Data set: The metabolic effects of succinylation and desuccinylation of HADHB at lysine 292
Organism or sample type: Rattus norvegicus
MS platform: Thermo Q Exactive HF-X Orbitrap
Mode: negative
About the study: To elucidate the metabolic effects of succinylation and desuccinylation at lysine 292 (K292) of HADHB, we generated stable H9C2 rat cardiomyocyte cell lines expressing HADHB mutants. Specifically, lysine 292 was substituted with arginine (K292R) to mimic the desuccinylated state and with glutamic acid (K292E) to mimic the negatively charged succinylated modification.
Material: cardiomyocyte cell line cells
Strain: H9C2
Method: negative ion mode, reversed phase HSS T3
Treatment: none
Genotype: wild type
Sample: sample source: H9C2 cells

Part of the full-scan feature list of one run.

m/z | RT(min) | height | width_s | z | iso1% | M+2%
292.828 | 0.71 | 1.9e7 | 8 | - | - | -
294.823 | 0.71 | 1.8e7 | 3 | - | - | -
350.782 | 0.71 | 1.7e7 | 6 | - | - | -
390.802 | 0.71 | 8.8e6 | 2 | - | - | -
272.842 | 0.72 | 3.1e7 | 5 | - | - | -
270.845 | 0.72 | 3.0e7 | 6 | - | - | -
352.780 | 0.72 | 2.1e7 | 7 | - | - | -
330.800 | 0.72 | 2.0e7 | 6 | - | - | -
388.757 | 0.72 | 1.8e7 | 4 | - | - | -
390.756 | 0.72 | 1.2e7 | 4 | - | - | -
168.943 | 0.72 | 9.1e6 | 7 | - | - | -
210.841 | 0.74 | 7.9e7 | 4 | - | - | -
328.756 | 0.74 | 4.1e7 | 4 | - | - | -
324.761 | 0.74 | 2.8e7 | 4 | - | - | -
560.593 | 0.74 | 1.8e7 | 4 | - | - | -
330.753 | 0.74 | 1.7e7 | 4 | - | - | -
562.586 | 0.74 | 1.6e7 | 4 | - | - | -
500.636 | 0.74 | 1.2e7 | 4 | - | - | -
350.806 | 0.74 | 1.1e7 | 14 | - | - | -
92.927 | 0.75 | 1.1e9 | 7 | - | - | -
94.924 | 0.75 | 6.8e8 | 7 | - | - | -
268.801 | 0.75 | 1.4e8 | 4 | - | - | -
150.885 | 0.75 | 1.3e8 | 5 | - | - | -
152.883 | 0.75 | 1.3e8 | 5 | - | - | -
96.921 | 0.75 | 1.2e8 | 7 | - | - | -
266.804 | 0.75 | 9.3e7 | 4 | - | - | -
270.797 | 0.75 | 9.1e7 | 4 | - | - | -
208.844 | 0.75 | 6.7e7 | 4 | - | - | -
326.758 | 0.75 | 5.2e7 | 4 | - | - | -
212.839 | 0.75 | 4.3e7 | 4 | - | - | -
154.880 | 0.75 | 4.0e7 | 5 | - | - | -
272.794 | 0.75 | 3.1e7 | 4 | - | - | -
108.901 | 0.75 | 2.8e7 | 6 | - | - | -
284.775 | 0.75 | 2.6e7 | 4 | - | - | -
286.772 | 0.75 | 1.9e7 | 4 | - | - | -
384.716 | 0.75 | 1.8e7 | 4 | - | - | -
386.713 | 0.75 | 1.8e7 | 4 | - | - | -
110.898 | 0.75 | 1.7e7 | 7 | - | - | -
444.672 | 0.75 | 1.7e7 | 4 | - | - | -
282.777 | 0.75 | 1.6e7 | 4 | - | - | -
502.632 | 0.75 | 1.6e7 | 4 | - | - | -
442.674 | 0.75 | 1.5e7 | 4 | - | - | -
342.733 | 0.75 | 1.3e7 | 3 | - | - | -
446.670 | 0.75 | 1.2e7 | 4 | - | - | -
558.594 | 0.75 | 1.1e7 | 4 | - | - | -
388.713 | 0.75 | 1.1e7 | 4 | - | - | -
504.628 | 0.75 | 1.1e7 | 5 | - | - | -
344.730 | 0.75 | 9.9e6 | 4 | - | - | -
226.815 | 0.75 | 9.3e6 | 4 | - | - | -
576.564 | 0.75 | 9.0e6 | 3 | - | - | -
224.819 | 0.75 | 8.4e6 | 4 | - | - | -
578.560 | 0.75 | 8.3e6 | 4 | - | - | -
382.719 | 0.75 | 8.1e6 | 4 | - | - | -
564.582 | 0.75 | 7.7e6 | 4 | - | - | -
295.049 | 0.76 | 1.2e8 | 4 | 1 | 10 | 33
353.009 | 0.76 | 1.6e7 | 5 | - | - | -
238.095 | 0.76 | 1.5e7 | 4 | - | - | -
204.004 | 0.76 | 1.4e7 | 5 | - | - | -
412.963 | 0.76 | 1.2e7 | 4 | - | - | -
355.004 | 0.76 | 1.1e7 | 4 | - | - | -
410.966 | 0.76 | 1.0e7 | 4 | - | - | -
470.924 | 0.76 | 8.7e6 | 5 | - | - | -
239.087 | 0.76 | 8.2e6 | 4 | - | - | -
215.032 | 0.77 | 5.0e8 | 4 | 1 | 7 | 30
418.110 | 0.77 | 1.3e7 | 4 | - | - | -
170.023 | 0.79 | 1.5e7 | 3 | - | - | -
139.984 | 0.79 | 1.1e7 | 4 | - | - | -
133.013 | 0.79 | 8.6e6 | 3 | - | - | -
128.034 | 0.80 | 2.6e8 | 4 | 1 | 6 | -
134.046 | 0.80 | 9.8e7 | 3 | 1 | 8 | -
302.065 | 0.80 | 6.5e7 | 4 | 1 | 11 | 33
279.039 | 0.80 | 6.4e7 | 4 | 1 | 9 | 33
185.993 | 0.80 | 5.5e7 | 4 | - | - | -
87.008 | 0.80 | 3.7e7 | 5 | - | - | -
306.077 | 0.80 | 2.1e7 | 4 | - | - | -
195.044 | 0.80 | 2.1e7 | 3 | - | - | -
187.990 | 0.80 | 1.7e7 | 4 | - | - | -
243.061 | 0.80 | 1.2e7 | 4 | - | - | -
229.048 | 0.80 | 8.1e6 | 4 | - | - | -
328.059 | 0.80 | 7.4e6 | 3 | - | - | -
89.023 | 0.81 | 7.7e8 | 3 | 1 | 4 | 1
356.120 | 0.81 | 9.8e6 | 3 | - | - | -
116.971 | 0.82 | 1.5e8 | 12 | 1 | 2 | 34
269.088 | 0.82 | 3.2e7 | 4 | 1 | 16 | -
130.086 | 0.82 | 2.9e7 | 6 | 1 | 7 | -
292.844 | 0.82 | 2.7e7 | 14 | - | - | -
290.848 | 0.82 | 2.2e7 | 14 | - | - | -
314.892 | 0.82 | 1.5e7 | 7 | - | - | -
316.890 | 0.82 | 1.4e7 | 10 | - | - | -
256.934 | 0.82 | 1.4e7 | 7 | - | - | -
174.930 | 0.82 | 1.2e7 | 13 | - | - | -
258.931 | 0.82 | 9.0e6 | 7 | - | - | -
374.851 | 0.82 | 7.7e6 | 10 | - | - | -
146.982 | 0.84 | 1.2e8 | 5 | 1 | 3 | 34
171.027 | 0.84 | 3.5e7 | 4 | - | - | -
201.037 | 0.84 | 3.5e7 | 4 | - | - | -
88.039 | 0.84 | 2.6e7 | 12 | - | - | -
234.887 | 0.84 | 2.0e7 | 15 | - | - | -
178.972 | 0.84 | 1.5e7 | 12 | - | - | -
198.975 | 0.84 | 1.1e7 | 7 | - | - | -
204.940 | 0.84 | 1.0e7 | 6 | - | - | -
322.856 | 0.84 | 7.7e6 | 5 | - | - | -
176.927 | 0.84 | 7.6e6 | 12 | - | - | -
232.889 | 0.85 | 1.9e7 | 15 | - | - | -
125.000 | 0.85 | 1.5e7 | 7 | - | - | -
262.899 | 0.85 | 7.6e6 | 6 | - | - | -
294.842 | 0.86 | 1.3e7 | 15 | - | - | -
92.927 | 0.87 | 5.7e8 | 4 | - | - | -
94.924 | 0.87 | 3.6e8 | 4 | - | - | -
117.018 | 0.89 | 8.8e6 | 6 | - | - | -
348.806 | 0.89 | 8.7e6 | 14 | - | - | -
94.989 | 0.91 | 9.1e6 | 13 | - | - | -
141.015 | 0.95 | 1.6e8 | 3 | 1 | 4 | -
171.026 | 0.95 | 1.4e7 | 3 | - | - | -
223.019 | 0.95 | 1.3e7 | 3 | - | - | -
280.978 | 0.95 | 8.8e6 | 3 | - | - | -
116.070 | 0.96 | 5.3e7 | 3 | 1 | 7 | -
114.055 | 0.96 | 2.9e7 | 3 | - | - | -
179.055 | 0.96 | 2.8e7 | 3 | - | - | -
319.094 | 0.96 | 1.8e7 | 2 | - | - | -
119.034 | 0.96 | 1.6e7 | 12 | - | - | -
176.009 | 0.96 | 1.4e7 | 4 | - | - | -
239.076 | 0.96 | 1.3e7 | 2 | - | - | -
101.023 | 0.96 | 1.0e7 | 4 | - | - | -
181.965 | 0.96 | 9.3e6 | 18 | - | - | -
104.034 | 0.96 | 9.1e6 | 5 | - | - | -
113.023 | 0.96 | 8.5e6 | 4 | - | - | -
237.091 | 0.97 | 4.9e8 | 4 | 1 | 9 | 3
124.006 | 0.97 | 6.7e7 | 4 | - | - | -
118.050 | 0.97 | 5.9e7 | 4 | 1 | 4 | -
145.061 | 0.97 | 2.8e7 | 4 | - | - | -
139.983 | 0.97 | 1.7e7 | 4 | - | - | -
417.152 | 0.97 | 9.0e6 | 3 | - | - | -
130.061 | 0.97 | 8.6e6 | 4 | - | - | -
215.032 | 0.99 | 5.2e8 | 5 | 1 | 7 | 30
146.045 | 0.99 | 1.5e8 | 4 | 1 | 6 | -
160.841 | 0.99 | 7.6e7 | 4 | - | - | -
162.838 | 0.99 | 7.3e7 | 4 | 1 | 3 | 28
277.033 | 0.99 | 2.8e7 | 3 | - | - | -
132.029 | 0.99 | 2.0e7 | 4 | - | - | -
335.069 | 0.99 | 1.6e7 | 3 | - | - | -
357.048 | 0.99 | 1.5e7 | 4 | - | - | -
102.055 | 0.99 | 8.2e6 | 4 | - | - | -
78.958 | 1.00 | 1.1e8 | 8 | - | - | -
418.110 | 1.00 | 1.2e7 | 7 | 1 | 19 | 38
195.051 | 1.00 | 1.1e7 | 4 | - | - | -
256.059 | 1.00 | 8.7e6 | 7 | - | - | -
154.927 | 1.01 | 9.4e7 | 9 | - | - | -
132.945 | 1.01 | 6.3e7 | 9 | - | - | -
134.942 | 1.01 | 2.4e7 | 9 | - | - | -
272.842 | 1.01 | 1.5e7 | 8 | - | - | -
270.845 | 1.01 | 1.5e7 | 9 | - | - | -
330.800 | 1.01 | 1.1e7 | 8 | - | - | -
332.844 | 1.01 | 9.3e6 | 10 | - | - | -
328.804 | 1.01 | 8.5e6 | 8 | - | - | -
156.924 | 1.02 | 3.0e7 | 10 | - | - | -
152.883 | 1.02 | 2.6e7 | 7 | - | - | -
212.886 | 1.02 | 2.4e7 | 8 | - | - | -
150.885 | 1.02 | 2.3e7 | 8 | - | - | -
214.883 | 1.02 | 1.5e7 | 9 | - | - | -
197.808 | 1.02 | 1.3e7 | 8 | - | - | -
195.810 | 1.02 | 1.2e7 | 8 | - | - | -
108.901 | 1.02 | 9.0e6 | 8 | - | - | -
168.943 | 1.02 | 7.7e6 | 8 | - | - | -
110.984 | 1.06 | 7.0e7 | 10 | - | - | -
105.018 | 1.06 | 1.2e7 | 5 | - | - | -
87.008 | 1.07 | 1.4e7 | 7 | - | - | -
278.053 | 1.09 | 1.4e7 | 5 | 1 | 9 | 33
229.048 | 1.10 | 4.6e7 | 5 | 1 | 8 | 35
133.013 | 1.11 | 4.4e7 | 5 | - | - | -
274.887 | 1.11 | 1.3e7 | 10 | - | - | -
134.894 | 1.11 | 7.4e6 | 10 | - | - | -
96.969 | 1.12 | 1.2e9 | 5 | - | - | -
216.927 | 1.12 | 4.2e7 | 5 | - | - | -
336.887 | 1.12 | 1.6e7 | 4 | - | - | -
314.904 | 1.12 | 1.3e7 | 8 | - | - | -
259.022 | 1.12 | 1.1e7 | 5 | - | - | -
98.973 | 1.12 | 1.0e7 | 6 | - | - | -
78.958 | 1.14 | 2.0e8 | 4 | - | - | -
194.945 | 1.14 | 8.2e7 | 4 | - | - | -
148.042 | 1.14 | 5.2e7 | 4 | - | - | -
151.062 | 1.14 | 5.0e7 | 4 | - | - | -
302.533 | 1.14 | 4.3e7 | 3 | - | - | -
176.935 | 1.14 | 2.3e7 | 5 | - | - | -
112.039 | 1.14 | 1.0e7 | 4 | - | - | -
402.010 | 1.14 | 8.4e6 | 4 | - | - | -
229.011 | 1.14 | 7.8e6 | 13 | - | - | -
306.075 | 1.15 | 3.2e8 | 4 | 1 | 14 | 4
96.959 | 1.15 | 3.2e8 | 4 | - | - | -
195.044 | 1.15 | 2.8e8 | 4 | 1 | 8 | -
87.008 | 1.15 | 1.1e8 | 4 | - | - | -
191.018 | 1.15 | 7.3e7 | 4 | 1 | 7 | -
112.936 | 1.15 | 6.5e7 | 4 | - | - | -
170.023 | 1.15 | 6.4e7 | 6 | - | - | -
199.037 | 1.15 | 5.8e7 | 4 | - | - | -
606.076 | 1.15 | 3.8e7 | 4 | - | - | -
426.020 | 1.15 | 3.3e7 | 4 | 1 | 11 | -
402.994 | 1.15 | 3.2e7 | 4 | - | - | -
184.985 | 1.15 | 3.1e7 | 4 | - | - | -
540.051 | 1.15 | 3.0e7 | 4 | 1 | 23 | -
